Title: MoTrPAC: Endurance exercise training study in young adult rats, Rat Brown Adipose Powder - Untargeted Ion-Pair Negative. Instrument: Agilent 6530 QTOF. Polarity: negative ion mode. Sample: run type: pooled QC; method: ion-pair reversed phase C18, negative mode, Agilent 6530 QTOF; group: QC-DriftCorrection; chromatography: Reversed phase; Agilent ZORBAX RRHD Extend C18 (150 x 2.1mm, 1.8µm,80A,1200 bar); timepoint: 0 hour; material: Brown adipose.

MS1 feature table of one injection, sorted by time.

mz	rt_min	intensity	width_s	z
534.920	0.15	3.7e3	53	1
362.291	0.22	2.7e3	5	-
370.910	0.25	2.1e3	11	-
119.036	0.30	2.8e3	6	-
103.041	0.32	2.0e3	8	-
656.956	0.42	1.9e3	10	-
545.011	0.43	2.0e3	22	-
492.945	0.53	2.2e3	9	-
410.940	0.53	2.1e3	42	-
634.929	0.60	2.0e3	11	-
492.952	0.67	2.4e3	17	-
552.893	0.73	2.1e3	14	-
558.955	0.77	2.6e3	11	-
634.920	0.77	1.9e3	4	-
618.921	0.78	2.1e3	26	-
558.964	0.80	2.8e3	10	-
492.945	0.80	2.3e3	11	-
116.929	0.85	8.3e3	19	-
450.922	0.85	3.0e3	16	-
512.931	0.85	2.0e3	23	-
634.884	0.87	2.3e3	9	-
368.918	0.88	2.5e3	36	-
536.916	0.92	2.3e3	25	-
983.989	1.00	7.6e3	4	-
143.991	1.00	6.0e3	3	-
1062.996	1.02	3.7e3	4	-
650.043	1.03	9.3e3	8	-
1103.978	1.03	4.0e3	5	-
984.979	1.03	3.1e3	7	-
929.007	1.05	9.9e3	7	-
306.041	1.05	9.8e3	5	-
569.032	1.05	9.4e3	8	-
758.974	1.05	9.2e3	8	-
928.011	1.05	9.1e3	7	-
487.026	1.05	8.5e3	8	-
1020.969	1.05	7.0e3	6	-
683.992	1.05	6.9e3	7	-
863.979	1.05	6.8e3	7	1
765.998	1.05	6.1e3	7	-
383.022	1.05	6.0e3	7	-
592.960	1.05	3.6e3	4	-
883.018	1.05	3.4e3	6	-
1034.946	1.07	8.8e3	5	-
772.950	1.07	7.4e3	5	-
952.940	1.07	6.1e3	5	-
1118.951	1.07	5.5e3	5	-
1117.952	1.07	4.8e3	4	-
1132.930	1.07	4.7e3	7	-
870.931	1.07	4.7e3	5	-
798.946	1.08	8.3e3	5	-
700.966	1.08	8.0e3	11	-
962.961	1.08	5.7e3	7	-
1141.951	1.08	4.9e3	8	-
224.034	1.08	4.5e3	5	-
1174.905	1.08	4.4e3	5	-
504.003	1.08	4.2e3	8	-
1089.954	1.08	4.0e3	7	-
1134.928	1.08	3.5e3	5	-
1050.930	1.08	3.4e3	5	-
783.048	1.08	3.0e3	9	-
1171.915	1.10	8.0e3	5	-
1098.951	1.10	5.6e3	7	-
1088.993	1.10	4.8e3	9	-
1147.937	1.10	4.6e3	7	-
1007.889	1.10	4.3e3	5	-
1130.945	1.10	3.8e3	9	-
1121.946	1.10	3.2e3	7	-
999.966	1.10	3.1e3	5	-
1080.983	1.10	2.9e3	7	-
421.996	1.10	2.9e3	5	-
1089.898	1.12	7.3e3	5	-
1196.949	1.12	5.1e3	7	-
983.008	1.12	4.4e3	6	-
1049.952	1.12	4.2e3	6	-
1109.996	1.12	2.9e3	7	-
623.031	1.15	7.0e3	8	-
803.017	1.15	5.1e3	8	-
787.041	1.15	4.9e3	8	-
885.022	1.15	3.7e3	8	-
981.019	1.18	6.7e3	8	-
239.078	1.22	6.8e3	3	-
284.099	1.22	3.4e3	3	-
325.126	1.23	7.1e3	7	-
127.052	1.23	3.6e3	3	-
345.143	1.23	3.4e3	3	-
150.079	1.23	2.8e3	4	-
292.058	1.23	2.3e3	5	-
1000.228	1.25	5.4e3	4	-
271.004	1.25	5.3e3	9	-
971.208	1.25	5.3e3	4	-
646.047	1.25	2.0e3	4	-
714.107	1.27	8.4e3	4	-
966.134	1.27	6.7e3	4	-
1186.633	1.27	6.0e3	3	1
1124.631	1.27	4.9e3	4	-
1125.244	1.27	4.5e3	4	-
503.048	1.27	3.9e3	3	-
521.033	1.27	2.8e3	5	-
616.130	1.28	8.5e3	4	-
1193.696	1.28	4.5e3	3	-
